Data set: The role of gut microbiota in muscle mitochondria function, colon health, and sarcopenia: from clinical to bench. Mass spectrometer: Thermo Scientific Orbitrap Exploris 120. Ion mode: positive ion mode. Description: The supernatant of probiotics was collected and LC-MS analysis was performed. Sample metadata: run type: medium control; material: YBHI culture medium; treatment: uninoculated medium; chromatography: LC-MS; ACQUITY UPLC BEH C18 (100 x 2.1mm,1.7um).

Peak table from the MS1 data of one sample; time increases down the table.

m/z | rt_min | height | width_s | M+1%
135.1 | 0.44 | 6.8e5 | 3 | -
114.1 | 0.44 | 5.6e5 | 4 | -
325.2 | 0.44 | 4.3e5 | 3 | -
112.1 | 0.44 | 3.2e5 | 4 | -
353.2 | 0.44 | 2.6e5 | 4 | -
119.1 | 0.44 | 2.4e5 | 5 | -
342.2 | 0.44 | 2.3e5 | 10 | -
127.0 | 0.44 | 2.3e5 | 5 | -
157.1 | 0.46 | 3.5e6 | 3 | -
276.2 | 0.46 | 3.1e6 | 3 | -
130.1 | 0.46 | 3.0e6 | 3 | -
215.1 | 0.46 | 2.8e6 | 3 | -
235.1 | 0.46 | 2.3e6 | 3 | -
251.2 | 0.46 | 2.0e6 | 3 | -
221.1 | 0.46 | 2.0e6 | 3 | -
220.1 | 0.46 | 1.4e6 | 4 | -
160.1 | 0.46 | 1.3e6 | 3 | -
373.2 | 0.46 | 8.9e5 | 2 | -
138.1 | 0.46 | 8.6e5 | 4 | -
217.1 | 0.46 | 8.5e5 | 3 | -
267.2 | 0.46 | 8.2e5 | 3 | -
271.1 | 0.46 | 7.3e5 | 6 | -
334.2 | 0.46 | 7.1e5 | 3 | -
264.2 | 0.46 | 6.9e5 | 3 | -
278.2 | 0.46 | 6.9e5 | 3 | -
266.2 | 0.46 | 6.8e5 | 3 | -
307.1 | 0.46 | 6.8e5 | 3 | -
201.1 | 0.46 | 4.9e5 | 3 | -
376.2 | 0.46 | 4.3e5 | 5 | -
208.1 | 0.46 | 4.3e5 | 4 | -
163.1 | 0.47 | 3.2e6 | 6 | -
209.1 | 0.47 | 3.0e6 | 3 | -
311.1 | 0.47 | 2.8e6 | 2 | 19
318.1 | 0.47 | 2.6e6 | 3 | 32
120.1 | 0.47 | 2.2e6 | 2 | -
226.1 | 0.47 | 2.0e6 | 3 | -
192.1 | 0.47 | 1.9e6 | 5 | -
196.1 | 0.47 | 1.6e6 | 3 | -
185.1 | 0.47 | 1.4e6 | 3 | -
84.1 | 0.47 | 1.0e6 | 3 | -
204.1 | 0.47 | 8.8e5 | 4 | -
269.2 | 0.47 | 8.4e5 | 3 | -
207.1 | 0.47 | 7.9e5 | 7 | -
348.3 | 0.47 | 5.4e5 | 2 | -
308.2 | 0.47 | 4.5e5 | 3 | -
355.2 | 0.47 | 4.3e5 | 9 | -
374.2 | 0.47 | 4.3e5 | 2 | -
248.1 | 0.47 | 4.2e5 | 4 | -
571.3 | 0.47 | 4.2e5 | 2 | -
343.2 | 0.47 | 4.1e5 | 3 | -
338.1 | 0.47 | 4.1e5 | 3 | -
340.1 | 0.47 | 4.0e5 | 3 | -
398.2 | 0.47 | 3.7e5 | 4 | -
317.2 | 0.47 | 3.5e5 | 3 | -
213.1 | 0.48 | 2.2e6 | 3 | -
205.1 | 0.48 | 1.9e6 | 3 | 20
277.2 | 0.48 | 1.9e6 | 3 | -
194.1 | 0.48 | 1.1e6 | 3 | -
136.1 | 0.48 | 8.3e5 | 5 | -
341.3 | 0.48 | 8.0e5 | 4 | 27
303.2 | 0.48 | 7.9e5 | 3 | -
121.1 | 0.48 | 7.3e5 | 2 | -
265.1 | 0.48 | 6.2e5 | 3 | -
366.1 | 0.48 | 5.6e5 | 3 | -
253.1 | 0.48 | 5.0e5 | 4 | -
122.1 | 0.48 | 4.9e5 | 4 | -
659.5 | 0.48 | 4.0e5 | 2 | -
392.2 | 0.48 | 3.2e5 | 4 | -
356.2 | 0.48 | 3.1e5 | 13 | -
279.1 | 0.48 | 2.3e5 | 15 | -
118.1 | 0.49 | 1.4e6 | 26 | -
332.2 | 0.49 | 8.4e5 | 3 | -
137.1 | 0.49 | 5.9e5 | 5 | -
142.1 | 0.49 | 5.4e5 | 4 | -
145.1 | 0.49 | 5.0e5 | 5 | -
354.2 | 0.49 | 3.7e5 | 3 | -
329.2 | 0.49 | 3.1e5 | 4 | -
395.2 | 0.49 | 2.8e5 | 3 | -
375.2 | 0.49 | 2.7e5 | 3 | -
115.0 | 0.50 | 3.8e6 | 3 | -
258.1 | 0.50 | 3.0e6 | 3 | -
521.2 | 0.50 | 2.2e6 | 3 | 27
180.1 | 0.50 | 1.4e6 | 3 | -
188.1 | 0.50 | 1.3e6 | 3 | -
202.1 | 0.50 | 1.1e6 | 7 | -
320.2 | 0.50 | 1.1e6 | 3 | -
260.1 | 0.50 | 8.4e5 | 7 | -
193.1 | 0.50 | 7.7e5 | 11 | -
372.1 | 0.50 | 7.1e5 | 3 | -
377.2 | 0.50 | 4.3e5 | 5 | -
295.1 | 0.50 | 3.7e5 | 5 | -
214.1 | 0.51 | 3.2e6 | 3 | -
610.3 | 0.51 | 1.3e6 | 3 | -
216.2 | 0.51 | 1.1e6 | 3 | -
388.1 | 0.51 | 3.8e5 | 4 | -
318.3 | 0.51 | 2.8e5 | 5 | -
89.1 | 0.51 | 2.6e5 | 7 | -
186.1 | 0.52 | 1.5e6 | 3 | -
129.1 | 0.52 | 5.6e5 | 6 | -
328.1 | 0.52 | 4.9e5 | 3 | -
239.1 | 0.53 | 3.3e6 | 3 | 19
164.1 | 0.53 | 1.6e6 | 3 | -
167.1 | 0.53 | 1.2e6 | 4 | -
251.1 | 0.53 | 9.9e5 | 3 | -
189.1 | 0.53 | 7.5e5 | 3 | -
294.2 | 0.53 | 5.7e5 | 3 | -
256.2 | 0.53 | 4.1e5 | 3 | -
187.1 | 0.53 | 3.9e5 | 9 | -
199.1 | 0.54 | 3.3e6 | 4 | -
108.0 | 0.54 | 2.8e6 | 3 | -
125.1 | 0.54 | 2.7e6 | 6 | -
166.1 | 0.54 | 2.4e6 | 3 | -
311.2 | 0.54 | 1.4e6 | 4 | -
161.1 | 0.54 | 1.1e6 | 3 | -
204.1 | 0.54 | 7.7e5 | 3 | -
107.1 | 0.54 | 7.5e5 | 3 | -
291.2 | 0.54 | 6.6e5 | 5 | -
128.1 | 0.54 | 6.3e5 | 5 | -
236.1 | 0.54 | 5.4e5 | 5 | -
104.1 | 0.54 | 4.0e5 | 3 | -
574.3 | 0.54 | 2.9e5 | 3 | -
288.1 | 0.55 | 2.4e6 | 4 | 20
155.1 | 0.55 | 1.8e6 | 8 | -
300.2 | 0.55 | 1.6e6 | 4 | -
283.2 | 0.55 | 1.3e6 | 4 | -
290.3 | 0.55 | 1.3e6 | 3 | -
349.2 | 0.55 | 7.3e5 | 5 | -
272.1 | 0.55 | 3.1e5 | 4 | -
529.3 | 0.55 | 2.9e5 | 3 | -
331.1 | 0.57 | 1.3e6 | 3 | -
551.2 | 0.57 | 1.1e6 | 4 | 31
316.1 | 0.57 | 1.0e6 | 4 | -
222.1 | 0.57 | 7.9e5 | 8 | -
282.1 | 0.57 | 4.9e5 | 5 | -
304.1 | 0.57 | 4.7e5 | 3 | -
557.3 | 0.57 | 2.9e5 | 7 | -
347.1 | 0.57 | 2.7e5 | 3 | -
321.2 | 0.58 | 2.9e6 | 5 | 15
292.2 | 0.58 | 2.2e6 | 3 | 13
165.1 | 0.58 | 2.0e6 | 3 | -
327.2 | 0.58 | 1.7e6 | 3 | -
101.0 | 0.58 | 2.6e5 | 3 | -
418.3 | 0.58 | 2.2e5 | 3 | -
178.1 | 0.59 | 3.0e6 | 5 | -
200.1 | 0.59 | 1.9e6 | 4 | -
344.2 | 0.59 | 1.7e6 | 3 | -
270.2 | 0.59 | 7.9e5 | 4 | -
114.1 | 0.59 | 4.4e5 | 5 | -
296.1 | 0.60 | 1.3e6 | 3 | 18
188.1 | 0.60 | 1.1e6 | 4 | -
249.1 | 0.61 | 1.8e6 | 3 | -
388.3 | 0.61 | 1.6e6 | 3 | 22
310.1 | 0.61 | 1.4e6 | 3 | -
281.1 | 0.61 | 7.1e5 | 3 | -
425.2 | 0.61 | 6.1e5 | 4 | -
387.2 | 0.61 | 4.4e5 | 5 | -
275.1 | 0.61 | 4.4e5 | 5 | -
177.1 | 0.62 | 1.4e6 | 3 | -
335.2 | 0.62 | 1.0e6 | 5 | -
432.3 | 0.62 | 9.8e5 | 3 | -
216.1 | 0.62 | 7.4e5 | 3 | -
346.2 | 0.62 | 5.9e5 | 3 | -
160.1 | 0.62 | 3.2e5 | 4 | -
399.2 | 0.62 | 2.4e5 | 5 | -
233.1 | 0.63 | 2.5e6 | 3 | -
315.2 | 0.63 | 1.6e6 | 5 | 16
367.1 | 0.63 | 1.4e6 | 3 | 30
194.1 | 0.63 | 9.5e5 | 3 | -
353.2 | 0.63 | 7.9e5 | 4 | 26
209.1 | 0.63 | 6.9e5 | 4 | -
147.1 | 0.63 | 6.8e5 | 3 | -
394.2 | 0.63 | 5.7e5 | 3 | -
375.2 | 0.63 | 4.9e5 | 3 | -
490.3 | 0.63 | 4.6e5 | 5 | -
404.3 | 0.63 | 3.1e5 | 5 | -
328.2 | 0.63 | 3.0e5 | 10 | -
323.2 | 0.63 | 3.0e5 | 4 | -
136.1 | 0.64 | 1.8e6 | 3 | -
190.1 | 0.64 | 1.6e6 | 3 | -
189.1 | 0.64 | 9.5e5 | 5 | -
360.2 | 0.64 | 8.9e5 | 4 | 27
477.2 | 0.64 | 7.7e5 | 3 | -
162.1 | 0.64 | 6.4e5 | 3 | -
453.3 | 0.64 | 6.3e5 | 14 | -
370.3 | 0.64 | 6.3e5 | 3 | -
274.1 | 0.64 | 6.1e5 | 7 | -
495.2 | 0.64 | 5.1e5 | 3 | -
333.2 | 0.64 | 4.5e5 | 8 | -
428.2 | 0.64 | 4.3e5 | 5 | -
340.2 | 0.64 | 3.5e5 | 6 | -
400.3 | 0.64 | 3.2e5 | 5 | -
382.2 | 0.64 | 2.5e5 | 3 | -
386.3 | 0.64 | 2.3e5 | 4 | -
287.2 | 0.65 | 2.9e6 | 7 | -
307.2 | 0.65 | 1.7e6 | 5 | 15
476.3 | 0.65 | 9.7e5 | 3 | -
364.2 | 0.65 | 9.1e5 | 4 | 27
116.1 | 0.65 | 7.0e5 | 5 | -
341.3 | 0.65 | 6.4e5 | 5 | -
290.1 | 0.65 | 5.1e5 | 3 | -
